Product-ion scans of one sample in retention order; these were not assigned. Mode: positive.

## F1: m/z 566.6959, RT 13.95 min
296.324(20%)
298.282(18%)
341.301(82%)
342.331(18%)
387.232(100%)
387.726(46%)
388.240(33%)
388.705(23%)
507.321(18%)
547.298(25%)
548.397(56%)
548.583(24%)
549.341(46%)
551.391(66%)

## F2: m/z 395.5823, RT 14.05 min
241.086(10%)
251.154(24%)
253.228(9%)
269.204(29%)
271.175(10%)
293.196(34%)
294.168(14%)
307.196(21%)
311.206(100%)
312.186(20%)
325.232(17%)
335.234(8%)
377.278(84%)
378.282(24%)

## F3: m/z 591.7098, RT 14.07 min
294.283(7%)
309.305(8%)
310.316(5%)
313.239(11%)
355.049(12%)
433.196(7%)
461.268(14%)
462.263(8%)
535.378(6%)
556.515(22%)
573.381(5%)
574.479(100%)
575.445(9%)
589.361(6%)

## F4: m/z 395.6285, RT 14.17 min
134.155(12%)
241.122(13%)
251.116(23%)
253.155(11%)
269.193(16%)
270.162(11%)
271.204(13%)
293.180(41%)
307.160(22%)
311.207(100%)
312.232(21%)
376.294(16%)
377.281(90%)
378.343(23%)

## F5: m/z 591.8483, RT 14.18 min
309.315(100%)
310.299(26%)
311.194(8%)
313.172(10%)
377.147(8%)
433.337(18%)
461.273(41%)
462.328(16%)
463.291(11%)
556.521(13%)
573.444(17%)
574.481(76%)
575.589(11%)
589.386(7%)

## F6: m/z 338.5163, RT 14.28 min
106.077(5%)
118.139(4%)
134.090(100%)
135.118(10%)
170.106(4%)
226.181(5%)
253.108(4%)
266.127(24%)
267.187(57%)
268.220(9%)
281.176(4%)
282.234(7%)
303.357(4%)
322.171(7%)

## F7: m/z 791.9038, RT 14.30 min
491.323(13%)
507.318(6%)
511.285(49%)
512.270(15%)
513.334(22%)
533.398(7%)
535.241(100%)
536.178(19%)
615.476(27%)
616.512(9%)
675.405(9%)
745.585(8%)
771.616(11%)
772.550(6%)

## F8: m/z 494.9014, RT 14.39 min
242.231(10%)
244.072(2%)
268.309(3%)
270.329(100%)
271.262(19%)
298.290(17%)
309.022(3%)
453.255(7%)

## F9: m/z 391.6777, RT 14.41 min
113.073(4%)
148.992(100%)
149.991(8%)
167.024(23%)
168.011(2%)
259.994(2%)
260.208(3%)
260.854(5%)
279.064(42%)
279.980(4%)
281.145(4%)
297.149(3%)
335.300(2%)
375.367(2%)

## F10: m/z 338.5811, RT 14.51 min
109.145(11%)
123.101(10%)
135.067(8%)
149.118(8%)
163.106(10%)
177.115(8%)
191.165(7%)
212.136(6%)
254.222(6%)
268.277(6%)
303.287(89%)
304.323(26%)
321.282(100%)
322.285(23%)

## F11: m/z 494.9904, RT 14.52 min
211.197(35%)
238.991(28%)
270.292(100%)
283.082(95%)
298.318(62%)
324.053(27%)
349.227(29%)
397.264(40%)
433.437(29%)
454.209(57%)
465.354(30%)
475.365(63%)
476.473(35%)
477.293(37%)

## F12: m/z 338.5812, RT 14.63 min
109.107(9%)
121.150(8%)
125.147(7%)
135.137(10%)
149.140(14%)
163.158(9%)
177.141(7%)
219.176(8%)
233.197(7%)
254.244(8%)
303.292(100%)
304.309(23%)
321.268(93%)
322.270(18%)

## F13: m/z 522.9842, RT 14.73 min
218.209(4%)
254.991(3%)
270.321(76%)
296.280(4%)
298.324(100%)
299.339(16%)
374.459(3%)
378.209(3%)
456.741(6%)
469.334(2%)
521.358(3%)

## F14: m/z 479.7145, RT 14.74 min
197.078(100%)
198.054(15%)
199.210(7%)
239.106(16%)
271.159(8%)
309.238(9%)
338.147(9%)
342.709(12%)
366.394(10%)
411.046(7%)
416.431(9%)
420.255(12%)
460.117(14%)
461.300(10%)

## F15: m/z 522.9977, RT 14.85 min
264.271(7%)
268.249(10%)
270.316(95%)
271.248(9%)
285.239(5%)
287.162(6%)
298.313(100%)
299.336(23%)
469.397(5%)
489.226(5%)
503.528(6%)
505.367(15%)
506.482(6%)
521.363(14%)

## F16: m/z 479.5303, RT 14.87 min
197.080(76%)
239.071(71%)
311.042(71%)
350.286(36%)
369.160(74%)
378.408(29%)
405.304(34%)
429.404(34%)
435.355(35%)
460.013(38%)
460.417(100%)
461.451(39%)
462.367(36%)
463.270(43%)

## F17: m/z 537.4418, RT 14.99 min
197.113(15%)
213.069(10%)
255.117(100%)
256.132(11%)
490.522(2%)
491.029(2%)
491.395(15%)
492.309(4%)
519.460(2%)
520.513(3%)

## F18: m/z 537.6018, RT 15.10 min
197.122(19%)
213.031(13%)
237.147(2%)
253.173(3%)
255.112(100%)
256.153(7%)
272.116(4%)
284.326(3%)
363.272(2%)
435.303(2%)
471.178(2%)
493.414(4%)
519.295(2%)
520.298(2%)

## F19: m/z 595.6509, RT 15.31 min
213.095(3%)
255.090(24%)
256.075(4%)
271.124(18%)
272.082(2%)
313.167(100%)
314.165(14%)

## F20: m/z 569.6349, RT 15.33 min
212.990(5%)
214.105(2%)
255.120(28%)
256.129(4%)
271.190(18%)
272.137(5%)
300.203(3%)
312.278(7%)
313.158(100%)
314.147(15%)
315.180(4%)
371.134(4%)
372.123(2%)
551.459(2%)

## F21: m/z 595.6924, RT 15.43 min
191.178(2%)
255.117(26%)
256.104(4%)
271.162(16%)
273.158(2%)
313.164(100%)
314.157(10%)
549.395(2%)
579.479(2%)

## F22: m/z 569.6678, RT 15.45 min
255.107(33%)
271.132(21%)
283.160(9%)
313.147(100%)
314.189(19%)
371.190(61%)
501.248(9%)
519.490(9%)
523.367(10%)
535.426(17%)
550.309(14%)
551.308(9%)
552.292(12%)
553.488(11%)

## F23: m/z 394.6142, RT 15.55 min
134.077(100%)
135.130(11%)
252.128(4%)
282.178(11%)
283.202(3%)
308.189(3%)
322.199(43%)
323.196(46%)
324.214(7%)

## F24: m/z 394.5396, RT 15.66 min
134.103(45%)
199.132(6%)
211.096(6%)
251.166(9%)
267.130(20%)
268.154(100%)
269.167(34%)
270.106(7%)
309.119(10%)
322.204(14%)
323.269(24%)
324.267(8%)
335.209(9%)
375.261(6%)

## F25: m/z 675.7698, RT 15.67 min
259.022(7%)
263.151(18%)
323.223(26%)
336.134(12%)
341.287(12%)
419.173(41%)
420.117(8%)
420.296(8%)
421.135(14%)
541.311(100%)
542.302(24%)
587.332(8%)
658.421(12%)
673.553(7%)

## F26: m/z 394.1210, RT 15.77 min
134.092(100%)
135.092(9%)
251.142(6%)
267.131(16%)
268.151(60%)
269.110(18%)
270.111(5%)
282.171(8%)
322.262(47%)
323.214(53%)
324.247(8%)
335.223(6%)
336.224(5%)
375.316(6%)

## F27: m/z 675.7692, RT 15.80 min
323.271(40%)
335.113(31%)
337.266(53%)
391.260(26%)
419.217(100%)
505.325(24%)
541.326(96%)
542.296(29%)
631.293(27%)
637.471(55%)
638.450(36%)
657.490(41%)
658.428(27%)
673.555(34%)

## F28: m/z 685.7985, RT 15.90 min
349.147(22%)
360.280(30%)
371.238(100%)
387.296(30%)
413.268(44%)
429.220(88%)
457.397(26%)
487.265(42%)
489.302(32%)
497.402(26%)
615.305(22%)
626.334(35%)
630.491(32%)
642.366(50%)

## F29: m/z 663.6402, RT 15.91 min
495.245(27%)
496.236(13%)
551.293(97%)
552.287(34%)
553.304(5%)
607.295(100%)
607.946(3%)
608.318(29%)
609.301(3%)

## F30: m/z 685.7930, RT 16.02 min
268.992(2%)
313.160(2%)
329.160(5%)
371.203(28%)
372.228(12%)
387.182(28%)
388.148(4%)
429.280(100%)
430.281(18%)
513.233(3%)
615.461(3%)

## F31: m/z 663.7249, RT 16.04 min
297.243(4%)
336.152(3%)
490.350(3%)
495.247(27%)
496.273(21%)
497.222(2%)
549.260(5%)
551.308(90%)
552.301(45%)
553.328(5%)
607.317(100%)
608.266(24%)
617.306(4%)
661.483(2%)

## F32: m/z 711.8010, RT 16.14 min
313.152(3%)
329.159(12%)
330.229(2%)
371.202(37%)
372.211(6%)
387.195(20%)
388.252(4%)
429.247(100%)
430.255(25%)
431.277(2%)
664.399(4%)

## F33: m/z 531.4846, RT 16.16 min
195.089(100%)
196.074(11%)
251.081(62%)
337.230(24%)
345.184(9%)
349.142(45%)
359.212(30%)
360.203(10%)
399.375(10%)
487.347(12%)
496.466(13%)
513.327(23%)
514.491(21%)
529.414(10%)

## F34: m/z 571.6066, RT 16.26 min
235.095(100%)
236.151(6%)
269.056(2%)
291.114(55%)
292.044(6%)
296.272(2%)
303.177(2%)
337.287(15%)
359.271(6%)
371.143(5%)
473.220(2%)
504.241(3%)
513.303(4%)
552.425(8%)

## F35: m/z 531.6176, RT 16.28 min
195.054(100%)
251.092(65%)
337.173(16%)
349.116(44%)
350.192(14%)
359.307(10%)
360.181(22%)
421.325(10%)
439.398(14%)
457.367(10%)
494.283(14%)
513.412(16%)
514.394(13%)
515.363(17%)

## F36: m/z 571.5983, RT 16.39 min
235.089(100%)
236.089(15%)
291.107(47%)
292.228(12%)
332.294(8%)
371.165(47%)
495.284(8%)
513.363(15%)
552.270(9%)
552.588(9%)
553.247(12%)
554.335(9%)
554.521(9%)
555.370(11%)

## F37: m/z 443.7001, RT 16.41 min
261.098(100%)
275.187(7%)
306.850(12%)
308.795(21%)
325.202(7%)
374.863(8%)
385.151(12%)
399.268(8%)
415.231(8%)
424.322(14%)
425.251(29%)
426.340(7%)
427.257(12%)
428.775(8%)

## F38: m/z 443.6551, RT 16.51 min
218.959(9%)
229.082(11%)
261.104(100%)
262.119(13%)
263.084(9%)
276.084(13%)
306.823(24%)
308.911(15%)
311.367(18%)
399.193(12%)
424.208(9%)
425.330(27%)
426.277(13%)
427.161(22%)

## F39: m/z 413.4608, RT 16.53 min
217.020(88%)
274.191(23%)
284.124(23%)
287.157(29%)
301.081(87%)
352.147(23%)
353.097(25%)
367.240(29%)
385.216(22%)
393.246(53%)
394.116(39%)
395.340(100%)
396.361(26%)
411.682(28%)

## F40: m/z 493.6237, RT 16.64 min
269.097(11%)
381.246(100%)
382.271(23%)

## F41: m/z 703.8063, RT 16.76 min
212.053(7%)
257.178(10%)
263.107(13%)
350.095(8%)
419.170(22%)
420.173(36%)
429.710(7%)
569.025(7%)
569.356(100%)
570.396(28%)
635.470(14%)
663.897(8%)
681.084(9%)
687.451(8%)

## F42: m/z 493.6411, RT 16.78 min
267.076(4%)
269.146(12%)
270.020(4%)
283.092(4%)
381.213(100%)
382.199(24%)
383.238(4%)
425.024(6%)
446.048(5%)
447.518(4%)
449.284(6%)
449.687(5%)
450.320(8%)
475.358(9%)

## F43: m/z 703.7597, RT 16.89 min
419.104(48%)
419.347(34%)
447.111(24%)
503.433(20%)
531.314(63%)
533.225(28%)
566.690(31%)
569.343(100%)
634.723(36%)
672.375(20%)
684.214(20%)
685.935(24%)
686.446(20%)
701.526(29%)

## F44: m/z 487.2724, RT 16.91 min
305.106(100%)
306.145(10%)
336.134(11%)
344.254(11%)
352.810(11%)
358.185(14%)
413.173(9%)
427.247(8%)
439.313(10%)
442.286(9%)
467.445(16%)
469.324(10%)
470.472(9%)
471.137(12%)

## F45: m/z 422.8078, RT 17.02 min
134.110(10%)
148.126(12%)
195.097(18%)
239.111(3%)
251.070(3%)
296.182(3%)
322.289(5%)
323.216(3%)
336.251(100%)
337.246(30%)
338.238(4%)
350.263(9%)
351.209(6%)
377.213(9%)

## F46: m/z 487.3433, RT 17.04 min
295.114(18%)
305.151(100%)
313.239(15%)
315.088(13%)
319.263(14%)
339.118(18%)
361.192(13%)
413.265(16%)
419.191(12%)
439.384(13%)
441.294(21%)
467.378(14%)
471.218(15%)
485.321(18%)

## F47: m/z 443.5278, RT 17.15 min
177.022(9%)
226.895(18%)
260.739(10%)
261.087(100%)
262.129(9%)
285.100(11%)
306.816(33%)
308.850(33%)
315.147(11%)
327.124(11%)
397.218(13%)
408.772(10%)
424.369(10%)
425.269(37%)

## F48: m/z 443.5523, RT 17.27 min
215.138(10%)
226.899(14%)
261.052(100%)
261.968(10%)
306.795(35%)
307.818(9%)
308.822(32%)
343.223(9%)
386.086(10%)
399.397(18%)
424.272(9%)
425.209(21%)
426.271(18%)
432.793(11%)

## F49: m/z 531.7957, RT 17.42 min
195.061(30%)
226.891(11%)
250.932(10%)
349.160(100%)
362.837(13%)
462.680(12%)
463.078(9%)
463.769(16%)
473.290(10%)
485.298(17%)
487.254(13%)
512.365(15%)
513.187(11%)
529.920(10%)

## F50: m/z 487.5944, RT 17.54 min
303.101(6%)
305.129(100%)
306.125(18%)
337.367(8%)
340.026(6%)
352.244(6%)
371.074(6%)
415.203(6%)
420.927(9%)
429.256(6%)
441.147(13%)
469.275(8%)
471.356(12%)
485.495(8%)

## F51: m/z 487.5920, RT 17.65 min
295.059(14%)
305.106(100%)
352.728(25%)
359.118(27%)
361.140(16%)
399.350(16%)
413.291(24%)
420.832(51%)
430.264(15%)
443.272(27%)
445.262(22%)
469.218(14%)
470.146(19%)
471.253(21%)

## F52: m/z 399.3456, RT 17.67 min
199.020(29%)
217.097(96%)
271.172(36%)
299.138(27%)
311.230(34%)
313.182(70%)
327.344(100%)
328.129(38%)
329.053(30%)
355.184(33%)
356.111(30%)
379.322(64%)
380.278(43%)
381.181(27%)

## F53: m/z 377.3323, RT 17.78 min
157.129(14%)
159.098(22%)
171.063(23%)
182.999(17%)
197.104(16%)
225.162(15%)
227.119(16%)
249.146(46%)
250.108(21%)
251.172(47%)
253.175(24%)
293.208(100%)
307.225(28%)
308.823(26%)

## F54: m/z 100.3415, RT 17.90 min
100.590(100%)

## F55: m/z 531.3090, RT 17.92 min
339.240(42%)
349.129(100%)
422.065(46%)
425.241(47%)
469.961(60%)
480.110(48%)
483.397(50%)
503.222(78%)
509.314(51%)
511.040(47%)
512.472(54%)
514.393(41%)
522.540(72%)
523.300(42%)

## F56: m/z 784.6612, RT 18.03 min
502.431(47%)
527.293(73%)
529.285(97%)
598.532(36%)
599.418(39%)
613.436(100%)
732.428(37%)
737.457(52%)
739.307(49%)
751.308(41%)
755.040(43%)
760.833(48%)
765.570(58%)
773.320(44%)

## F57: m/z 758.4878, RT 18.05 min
499.302(82%)
500.320(65%)
502.317(46%)
503.430(85%)
588.303(48%)
664.306(55%)
665.241(93%)
710.378(85%)
711.421(100%)
712.425(59%)
738.500(61%)
738.774(46%)
746.343(62%)
756.385(49%)

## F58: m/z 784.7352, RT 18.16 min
499.294(60%)
526.505(51%)
529.239(75%)
597.452(48%)
599.470(62%)
600.510(47%)
611.380(57%)
613.489(100%)
722.415(76%)
760.331(66%)
764.070(52%)
765.629(53%)
766.282(76%)
767.446(50%)

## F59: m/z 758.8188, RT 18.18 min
478.206(40%)
501.206(28%)
573.413(55%)
601.548(57%)
664.416(100%)
665.499(45%)
710.346(67%)
710.662(30%)
711.359(30%)
711.673(29%)
717.879(34%)
738.544(31%)
740.076(33%)
741.687(31%)

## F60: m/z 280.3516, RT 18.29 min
120.043(3%)
148.009(3%)
150.042(4%)
153.021(10%)
180.023(100%)
181.049(3%)
182.067(12%)
230.103(2%)
248.123(4%)
249.008(2%)
252.178(6%)
262.160(2%)

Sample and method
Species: Fungi
Mass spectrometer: amaZon X
Preparation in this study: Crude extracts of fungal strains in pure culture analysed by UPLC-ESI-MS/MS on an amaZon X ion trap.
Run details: material: crude extract of pure fungal culture; setting: root endosphere isolate; method: UPLC-ESI-MS/MS, amaZon X
Project: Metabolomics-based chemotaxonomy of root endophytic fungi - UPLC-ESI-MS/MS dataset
